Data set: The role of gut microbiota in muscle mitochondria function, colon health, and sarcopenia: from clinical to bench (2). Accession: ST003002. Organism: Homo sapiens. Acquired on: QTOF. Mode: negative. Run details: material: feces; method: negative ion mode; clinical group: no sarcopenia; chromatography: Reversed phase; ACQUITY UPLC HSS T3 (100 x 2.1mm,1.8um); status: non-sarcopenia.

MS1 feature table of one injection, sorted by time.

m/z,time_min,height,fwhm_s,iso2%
244.166,0.79,7.1e2,2,-
214.069,0.79,6.3e2,2,-
223.138,0.79,6.3e2,2,-
341.108,0.79,6.2e2,4,-
345.250,0.79,4.5e2,2,-
149.102,0.79,4.3e2,2,-
177.077,0.79,3.4e2,2,-
159.078,0.80,1.3e3,3,-
345.128,0.80,1.2e3,5,-
100.041,0.80,1.1e3,2,-
311.098,0.80,9.0e2,3,-
71.015,0.80,8.6e2,7,-
227.114,0.80,6.4e2,2,-
357.104,0.80,6.3e2,4,-
304.103,0.80,5.7e2,3,-
372.090,0.80,5.2e2,2,-
83.014,0.80,4.0e2,6,-
257.117,0.80,3.4e2,2,-
223.108,0.81,1.3e3,3,-
382.134,0.81,1.1e3,2,-
173.093,0.81,1.1e3,1,-
251.077,0.81,1.1e3,6,-
139.051,0.81,8.4e2,2,-
187.108,0.81,7.6e2,2,-
387.081,0.81,7.3e2,2,-
445.108,0.81,6.0e2,2,-
171.078,0.81,4.6e2,4,-
280.103,0.81,3.5e2,5,-
355.087,0.81,3.3e2,4,-
73.030,0.81,3.2e2,3,-
185.046,0.81,1.2e3,6,-
453.172,0.81,1.1e3,2,-
318.130,0.81,9.5e2,6,-
366.195,0.81,8.6e2,2,-
442.154,0.81,6.7e2,2,-
515.150,0.81,6.6e2,3,-
301.141,0.81,3.7e2,5,-
187.036,0.82,1.2e3,3,-
528.190,0.82,1.1e3,3,-
305.070,0.82,1.1e3,12,-
